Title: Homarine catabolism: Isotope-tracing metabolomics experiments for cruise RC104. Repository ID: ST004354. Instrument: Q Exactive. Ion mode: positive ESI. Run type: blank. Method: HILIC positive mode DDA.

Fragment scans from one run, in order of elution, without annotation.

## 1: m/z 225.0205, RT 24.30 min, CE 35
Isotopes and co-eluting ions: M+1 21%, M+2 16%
51.9167:137, 70.0657:240, 82.0831:145, 96.0811:954, 134.9989:6338, 139.1231:216, 153.0094:5713, 157.9817:486, 158.0148:7661, 170.1434:182, 175.9923:390, 176.0253:10000, 179.0054:776, 179.0240:242, 180.9599:215, 181.0306:632, 188.1454:151, 198.9620:237, 198.9708:1044, 199.0414:724, 201.7860:166, 202.0217:309, 208.1807:446

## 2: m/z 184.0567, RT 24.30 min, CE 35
100.0247:1422, 108.9796:493, 113.0556:407, 117.0511:5425, 118.0352:3879, 119.9871:501, 120.0328:728, 135.0614:6431, 136.0455:4861, 136.9962:3132, 137.9972:6211, 138.0054:925, 138.0432:1317, 143.0300:3203, 143.0484:2491, 154.0106:541, 155.0069:3752, 156.0077:7705, 160.0121:931, 161.0130:3052, 161.0406:10000, 161.0587:2585, 178.0226:915, 178.9337:835, 179.0239:4861, 179.0513:4094, 179.0692:950, 184.0567:836

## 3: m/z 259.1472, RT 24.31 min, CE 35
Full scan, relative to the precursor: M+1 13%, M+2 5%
61.9301:2299, 70.0497:2200, 73.0009:1587, 73.0039:1895, 73.0141:1896, 100.9209:1958, 135.1814:2123, 209.9674:4255, 212.9770:2302, 212.9886:4294, 216.8163:5244, 216.8294:10000, 222.1382:2035, 235.9924:3677

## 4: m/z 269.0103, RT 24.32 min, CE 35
64.0465:878, 78.8920:905, 105.1184:974, 110.1327:1122, 128.9535:6968, 132.8792:956, 134.9991:3357, 153.0092:5415, 158.0147:6177, 176.0254:10000, 181.0305:2338, 199.0415:3325, 220.2109:2881, 220.2225:1506, 225.7663:941, 230.8373:966, 247.1813:949, 247.9451:963, 266.8759:932

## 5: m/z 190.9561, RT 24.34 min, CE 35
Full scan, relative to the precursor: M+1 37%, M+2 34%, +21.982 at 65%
56.9015:249, 78.9997:264, 79.0100:255, 79.0606:258, 100.0786:282, 113.8474:305, 141.1208:242, 166.8943:282, 190.9563:10000

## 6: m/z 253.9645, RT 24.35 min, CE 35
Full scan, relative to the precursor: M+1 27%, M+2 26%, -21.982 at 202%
54.9238:358, 56.9654:353, 57.0393:347, 61.8915:374, 74.9806:345, 128.9538:695, 212.9383:8828, 230.9488:10000, 248.9464:1750, 252.1342:367, 253.9647:745

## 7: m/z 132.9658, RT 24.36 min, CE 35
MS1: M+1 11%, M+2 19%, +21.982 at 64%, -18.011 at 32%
72.0813:9587, 75.0617:9082, 86.9445:7657, 105.0703:10000, 132.9660:9525

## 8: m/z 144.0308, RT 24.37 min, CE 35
88.0762:10000, 102.9121:4885, 119.0361:5029, 138.9940:6891

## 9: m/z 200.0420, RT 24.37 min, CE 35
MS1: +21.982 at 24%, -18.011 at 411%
74.0973:870, 95.0496:1093, 117.9813:851, 132.9660:3831, 134.0122:1498, 135.9916:1821, 135.9998:3394, 150.9765:8809, 153.0089:828, 154.0103:5361, 158.9787:1067, 159.0159:3914, 168.9867:1672, 173.9591:1166, 176.0257:1232, 176.9800:3271, 176.9887:1976, 177.0184:1578, 177.0263:10000, 177.0717:889, 194.9867:2490

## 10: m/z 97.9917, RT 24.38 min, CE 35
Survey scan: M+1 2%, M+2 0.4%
56.9655:10000, 74.9759:130, 81.0453:174

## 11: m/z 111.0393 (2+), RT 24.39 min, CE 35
66.7489:531, 69.0705:1263, 70.0294:861, 70.0658:10000, 71.7504:543, 75.7202:557, 76.6962:506, 83.0609:2090, 94.0289:661, 96.0687:2458, 113.4600:615, 124.5915:478, 137.5803:477, 154.3975:469, 158.3854:524, 163.8432:574, 175.5894:496, 206.8040:513, 210.7416:512, 218.0214:2993

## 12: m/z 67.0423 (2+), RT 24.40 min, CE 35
51.2681:7279, 63.8858:7124, 63.9440:8421, 72.2741:7631, 72.3349:8298, 72.3980:10000, 82.5511:6473, 89.5988:6764, 90.5817:7868, 94.9843:7287, 95.7332:6723, 97.2361:7164

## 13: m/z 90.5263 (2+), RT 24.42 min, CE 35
50.0159:479, 56.9655:6411, 57.0487:243, 58.6903:220, 60.0452:1132, 67.5106:3010, 70.0132:366, 70.0657:665, 70.3343:254, 72.0451:590, 72.0815:10000, 72.9769:287, 73.0848:470, 76.5158:3235, 79.0185:2140, 79.4897:284, 85.5210:872, 88.0237:2228, 97.0290:254, 100.2754:257, 107.4329:285, 112.6173:262, 112.8339:270, 115.9499:291, 139.4291:293, 148.6245:296

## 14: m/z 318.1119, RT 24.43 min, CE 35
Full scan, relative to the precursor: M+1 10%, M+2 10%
68.0122:215, 104.0999:274, 119.8623:215, 128.0558:449, 128.9538:369, 189.1745:223, 201.0073:506, 205.1311:240, 219.0175:698, 230.0334:1658, 248.0438:3970, 254.0332:2460, 258.0519:251, 268.0488:742, 270.0644:2151, 272.0439:1196, 272.0806:1521, 286.0600:659, 288.0743:1958, 290.0905:7480, 292.9228:2349, 295.0659:357, 295.0958:7231, 313.1065:10000, 318.1122:275

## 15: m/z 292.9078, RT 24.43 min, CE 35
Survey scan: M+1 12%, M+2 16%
128.9536:10000, 219.8566:141, 226.9364:1082, 266.9283:131, 288.0572:202, 292.9076:2032

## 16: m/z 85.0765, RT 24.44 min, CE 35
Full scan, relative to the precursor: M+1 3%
58.0659:1703, 68.0250:141, 68.0502:1059, 85.0766:10000

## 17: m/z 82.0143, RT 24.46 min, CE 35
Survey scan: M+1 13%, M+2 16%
56.9656:221, 62.0245:342, 71.0298:10000, 77.0091:170, 80.0350:2499, 82.0144:226

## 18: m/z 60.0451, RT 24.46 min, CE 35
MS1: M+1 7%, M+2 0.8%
60.0451:10000

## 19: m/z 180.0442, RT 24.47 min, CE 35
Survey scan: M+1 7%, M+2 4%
62.9825:169, 116.9887:307, 134.0126:117, 134.9989:7925, 136.9499:313, 153.0094:10000, 155.0136:134, 158.0148:2949, 162.9290:126, 175.9920:156, 176.0254:4810

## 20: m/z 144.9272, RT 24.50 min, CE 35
58.9786:1176, 96.0434:1211, 121.9662:3640, 138.0431:1279, 140.0134:4104, 144.9274:10000

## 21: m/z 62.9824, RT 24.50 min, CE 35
52.5352:107, 52.9667:99, 62.9825:10000

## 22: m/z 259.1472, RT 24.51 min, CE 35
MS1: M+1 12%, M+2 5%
54.8985:4146, 59.8992:4224, 61.8934:3892, 63.8831:4639, 63.9001:3840, 63.9352:4351, 106.9671:4546, 220.2569:5449, 221.9696:4727, 223.1133:10000, 229.9746:4902, 251.7458:4236

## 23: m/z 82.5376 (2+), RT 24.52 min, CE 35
62.0245:398, 71.0298:10000, 71.5299:753, 80.0350:2355, 80.5351:185, 82.5376:475, 100.0247:806, 101.0256:132, 118.0351:564

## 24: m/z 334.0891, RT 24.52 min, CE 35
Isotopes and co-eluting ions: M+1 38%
128.9536:10000, 129.9573:311, 191.0930:332, 226.9360:641, 286.0414:626, 288.0574:4741, 306.0682:3494, 308.8851:1503

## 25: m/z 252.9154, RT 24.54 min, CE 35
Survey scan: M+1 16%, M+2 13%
128.9536:10000, 200.9575:120, 226.9364:2573

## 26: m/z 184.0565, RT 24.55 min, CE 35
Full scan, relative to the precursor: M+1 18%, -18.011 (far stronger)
61.9132:632, 69.8967:589, 79.8775:561, 100.0246:1168, 117.0510:6572, 118.0351:4485, 135.0614:5010, 136.0455:4548, 136.9962:1164, 137.9975:2321, 138.0427:676, 143.0302:2023, 143.0485:2412, 155.0074:1544, 156.0078:2266, 161.0130:905, 161.0406:10000, 161.0590:2446, 179.0244:1338, 179.0516:4360, 179.0697:935

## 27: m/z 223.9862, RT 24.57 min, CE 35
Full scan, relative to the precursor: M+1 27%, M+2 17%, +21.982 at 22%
50.0239:772, 57.0189:748, 84.0636:886, 134.9989:1921, 153.0095:1481, 156.9810:5718, 171.1169:886, 174.9913:7798, 178.0046:6597, 178.0228:1411, 179.9636:3987, 197.9742:10000, 201.0206:1904, 201.0386:1130, 219.1236:3745

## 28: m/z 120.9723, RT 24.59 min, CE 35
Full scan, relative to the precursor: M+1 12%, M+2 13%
62.0418:845, 62.9825:10000, 73.0331:670, 102.1396:775, 120.9724:5273

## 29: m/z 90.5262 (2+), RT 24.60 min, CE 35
56.9655:7715, 60.0451:1248, 67.0557:299, 67.1309:285, 67.1624:310, 67.5105:1786, 67.9502:308, 69.5563:299, 70.0132:370, 70.0658:853, 72.0450:776, 72.0814:10000, 73.0403:428, 73.0847:1033, 76.5158:3284, 79.0184:2439, 85.5209:632, 88.0235:1735, 97.0184:307, 105.1991:342, 106.7876:267, 108.5876:286, 113.5244:259, 114.5408:296, 116.5563:332, 116.8240:305, 128.2557:286, 146.4730:311, 168.8135:297, 178.7418:296

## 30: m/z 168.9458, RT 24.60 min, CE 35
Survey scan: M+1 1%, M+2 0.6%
62.9825:139, 128.9535:10000

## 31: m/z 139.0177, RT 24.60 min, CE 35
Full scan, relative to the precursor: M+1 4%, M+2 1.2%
56.9656:8765, 90.0767:1321, 97.9917:1877, 116.0023:6494, 134.0125:10000

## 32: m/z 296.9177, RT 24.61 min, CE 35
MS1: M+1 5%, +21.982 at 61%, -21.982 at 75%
75.8737:133, 76.9008:116, 108.8639:116, 128.9536:10000, 130.9577:228, 141.0655:128, 145.0632:109, 156.0978:119, 178.9744:124, 202.9211:187, 208.9383:143, 221.1382:251, 234.9176:2476, 252.9280:486, 261.7223:124

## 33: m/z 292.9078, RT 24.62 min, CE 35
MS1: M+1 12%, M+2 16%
128.9535:10000, 226.9363:1000, 266.9290:148, 292.9078:2277

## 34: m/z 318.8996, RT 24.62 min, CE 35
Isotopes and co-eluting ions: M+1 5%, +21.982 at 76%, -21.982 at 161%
128.9536:10000, 234.9176:538, 252.9286:104, 274.9100:2671, 292.9220:196, 318.9026:130

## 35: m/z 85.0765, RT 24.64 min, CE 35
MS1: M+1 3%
58.0659:1566, 68.0501:1105, 72.9396:116, 85.0766:10000

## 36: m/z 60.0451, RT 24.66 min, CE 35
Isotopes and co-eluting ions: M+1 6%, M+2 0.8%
60.0451:10000

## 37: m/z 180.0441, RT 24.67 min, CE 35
54.9067:351, 56.9655:598, 57.0705:671, 62.9824:1610, 95.0328:381, 97.9918:977, 116.0020:3193, 134.0125:10000, 136.9501:374, 152.0228:2194, 156.8259:373, 156.9807:1284, 157.0284:521, 174.9915:2115

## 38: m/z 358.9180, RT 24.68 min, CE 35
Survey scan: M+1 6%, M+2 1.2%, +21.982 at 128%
62.9825:109, 128.9536:10000, 234.9176:108, 292.9081:142, 332.9006:171, 340.8820:246

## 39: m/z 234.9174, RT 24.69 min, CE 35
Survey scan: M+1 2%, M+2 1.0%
62.9825:126, 128.9536:10000, 234.9179:102

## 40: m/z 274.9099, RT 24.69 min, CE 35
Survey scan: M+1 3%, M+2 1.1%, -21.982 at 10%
128.9535:10000, 234.9176:535, 274.9099:721
